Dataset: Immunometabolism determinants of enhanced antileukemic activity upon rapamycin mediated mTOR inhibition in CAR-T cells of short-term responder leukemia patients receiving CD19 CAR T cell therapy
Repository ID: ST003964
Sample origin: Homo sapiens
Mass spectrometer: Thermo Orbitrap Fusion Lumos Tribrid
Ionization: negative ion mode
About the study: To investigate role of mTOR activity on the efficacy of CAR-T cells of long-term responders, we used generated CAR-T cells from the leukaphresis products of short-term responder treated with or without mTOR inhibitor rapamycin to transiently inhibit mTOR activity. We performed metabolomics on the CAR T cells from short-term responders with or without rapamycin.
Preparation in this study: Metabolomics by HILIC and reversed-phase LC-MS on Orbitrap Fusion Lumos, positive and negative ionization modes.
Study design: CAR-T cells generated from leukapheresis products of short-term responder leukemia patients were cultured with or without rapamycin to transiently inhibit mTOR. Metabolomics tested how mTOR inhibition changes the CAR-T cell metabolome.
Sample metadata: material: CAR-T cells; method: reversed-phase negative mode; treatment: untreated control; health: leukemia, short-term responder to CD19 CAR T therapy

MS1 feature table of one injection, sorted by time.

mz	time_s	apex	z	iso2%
628.7203	3	1.9e6	1	38
231.9317	3	1.4e6	1	-
321.8724	3	1.2e6	1	7
336.8589	4	3.0e7	1	9
190.9284	4	2.3e7	-	-
146.9386	4	1.4e7	1	1
482.7893	4	1.2e7	1	21
554.7190	4	7.5e6	1	21
308.8639	4	5.4e6	1	4
408.7889	4	3.8e6	1	9
334.8639	4	3.7e6	-	-
335.8624	4	2.9e6	-	-
102.9488	4	2.9e6	1	-
480.7941	4	2.2e6	-	-
552.7239	4	1.9e6	1	-
481.7929	4	1.8e6	-	-
700.6501	4	1.7e6	1	37
340.8355	4	1.5e6	1	5
188.9333	4	1.4e6	-	-
386.8412	4	1.4e6	1	14
476.7764	4	1.4e6	1	16
240.9109	4	1.3e6	-	-
486.7659	4	1.2e6	1	15
622.7072	4	9.6e5	1	31
144.9434	4	9.3e5	-	-
189.9317	4	8.5e5	-	-
672.6548	4	8.3e5	1	24
340.8545	4	8.0e5	1	15
421.7973	4	7.9e5	1	14
486.7858	4	7.6e5	1	19
123.9464	5	1.2e6	-	-
326.8302	7	1.3e6	1	33
180.8997	10	9.2e5	-	-
453.7867	11	1.2e6	1	-
307.8561	17	3.5e6	-	-
498.7840	18	1.0e6	1	-
225.8974	25	1.8e6	-	-
145.9309	34	2.3e6	1	-
116.9285	35	9.3e6	-	-
207.9311	35	3.5e6	1	-
117.9286	35	1.1e6	1	-
239.9029	35	7.7e5	-	-
261.8508	36	1.4e6	-	-
235.9260	37	1.1e7	-	-
145.9309	38	2.3e6	-	-
129.9364	38	9.0e5	-	-
173.9262	38	1.1e6	-	-
352.8536	41	2.4e6	1	-
115.9208	41	1.0e6	-	-
144.9235	44	9.9e5	-	-
198.9364	46	1.1e6	-	-
100.9336	52	7.6e5	-	-
275.9059	55	1.5e6	1	13
272.9588	56	1.1e6	1	26
158.9786	56	4.3e6	1	14
226.9660	58	1.9e6	1	13
112.9856	58	1.5e7	-	-
362.9409	58	3.1e6	1	13
439.8888	58	1.9e6	1	-
371.9009	58	1.7e6	-	-
507.8757	58	1.6e6	1	-
294.9535	58	1.6e6	1	12
430.9285	58	1.3e6	1	11
498.9158	58	1.2e6	1	16
575.8633	58	9.7e5	1	-
365.8878	58	8.5e5	-	-
342.8728	58	7.6e5	-	-
566.9032	59	1.3e6	1	18
634.8912	59	1.1e6	1	15
643.8511	59	9.4e5	1	-
394.8907	59	9.3e5	-	-
702.8783	59	9.1e5	1	-
711.8378	59	8.0e5	-	-
410.8607	59	7.8e5	-	-
1268.7720	62	1.3e6	1	-
974.1602	62	7.9e5	-	-
724.8729	63	3.8e7	1	4
792.8601	63	2.8e7	1	4
860.8472	63	1.8e7	1	5
928.8349	63	1.3e7	1	4
758.8665	63	1.2e7	1	-
996.8223	63	8.2e6	1	-
962.8285	63	5.2e6	1	-
1064.8102	63	5.1e6	1	-
622.8919	63	3.9e6	1	-
1004.8093	63	3.5e6	1	-
1132.7976	63	3.2e6	1	-
793.3621	63	3.0e6	2	-
827.3558	63	2.9e6	1	-
895.3429	63	2.7e6	-	-
1166.7898	63	1.9e6	1	-
869.3360	63	1.6e6	2	-
1174.7780	63	1.6e6	-	-
1005.3114	63	1.3e6	2	-
1039.3052	63	1.1e6	2	-
1070.1352	63	1.0e6	-	-
1099.3060	63	9.7e5	-	-
1092.7973	63	9.3e5	-	-
1310.7528	63	9.0e5	1	-
1024.8094	63	8.6e5	-	-
1110.1350	63	7.6e5	-	-
690.8793	64	1.1e7	1	-
826.8540	64	9.6e6	1	-
894.8412	64	7.4e6	1	-
936.8221	64	4.4e6	1	-
759.3683	64	3.2e6	2	-
1098.8031	64	2.8e6	1	-
929.3367	64	2.0e6	2	-
971.3175	64	1.4e6	2	-
699.3680	64	1.4e6	2	-
1031.3179	64	1.2e6	-	-
1114.7778	64	9.9e5	1	-
1216.7593	64	9.7e5	-	-
1336.7595	64	9.5e5	1	-
314.9327	64	9.5e5	-	-
1138.1224	64	8.2e5	-	-
588.8979	64	6.2e7	1	4
452.9230	64	6.1e7	1	3
520.9102	64	6.0e7	1	4
316.9480	64	5.8e7	1	2
656.8857	64	4.5e7	1	4
740.8469	64	1.0e7	1	9
672.8597	64	9.7e6	1	12
808.8340	64	7.3e6	1	12
766.8536	64	7.2e6	1	-
732.8599	64	6.9e6	1	-
800.8473	64	6.3e6	1	-
834.8411	64	5.9e6	1	-
698.8665	64	5.5e6	1	-
868.8343	64	5.4e6	1	-
876.8212	64	5.1e6	1	11
902.8281	64	4.7e6	1	-
970.8157	64	4.1e6	1	-
944.8086	64	3.9e6	-	-
1030.8159	64	3.7e6	1	-
664.8728	64	3.7e6	-	-
1038.8035	64	3.1e6	1	-
725.3747	64	3.0e6	1	-
1012.7966	64	3.0e6	-	-
691.3811	64	2.8e6	-	-
861.3491	64	2.5e6	2	-
1072.7971	64	2.3e6	1	-
1106.7909	64	2.3e6	1	-
1080.7844	64	2.2e6	1	-
842.8275	64	2.2e6	-	-
1200.7848	64	2.0e6	1	-
774.8405	64	2.0e6	1	-
835.3427	64	2.0e6	2	-
630.8796	64	1.9e6	1	-
801.3488	64	1.9e6	2	-
767.3551	64	1.9e6	2	-
657.3876	64	1.8e6	-	-
963.3305	64	1.8e6	2	-
903.3299	64	1.8e6	2	-
733.3618	64	1.8e6	2	-
1140.7844	64	1.7e6	-	-
937.3239	64	1.7e6	2	-
910.8152	64	1.7e6	-	-
706.8533	64	1.6e6	-	-
997.3242	64	1.5e6	2	-
978.8030	64	1.5e6	-	-
1234.7763	64	1.4e6	1	-
1242.7658	64	1.4e6	-	-
1148.7716	64	1.3e6	-	-
1208.7716	64	1.3e6	1	-
1046.7904	64	1.3e6	1	-
1065.3119	64	1.2e6	2	-
1115.4602	64	1.1e6	-	-
623.3937	64	1.1e6	2	-
824.8088	64	1.1e6	-	-
1002.1473	64	1.0e6	-	-
1047.4722	64	1.0e6	-	-
1087.4724	64	1.0e6	-	-
979.4846	64	9.7e5	-	-
1107.2926	64	9.4e5	-	-
665.3745	64	9.2e5	-	-
1073.2987	64	9.1e5	2	-
1019.4849	64	8.4e5	-	-
1160.7843	64	8.2e5	-	-
1042.1478	64	8.1e5	-	-
1276.7589	64	8.1e5	-	-
1141.2863	64	7.8e5	-	-
1182.7646	64	7.6e5	1	-
384.9352	65	5.2e7	1	2
248.9605	65	5.1e7	1	2
604.8721	65	1.3e7	1	10
180.9731	65	1.2e7	1	-
536.8841	65	1.2e7	1	10
468.8968	65	8.4e6	1	8
400.9095	65	4.6e6	-	-
332.9220	65	2.9e6	-	-
264.9343	65	1.2e6	-	-
620.8464	65	1.2e6	-	-
688.8340	65	1.1e6	1	-
756.8210	65	1.1e6	-	-
552.8582	65	8.8e5	-	-
112.9856	66	6.1e7	1	1
616.8457	66	4.9e6	-	-
684.8328	66	4.7e6	-	-
752.8200	66	4.7e6	-	-
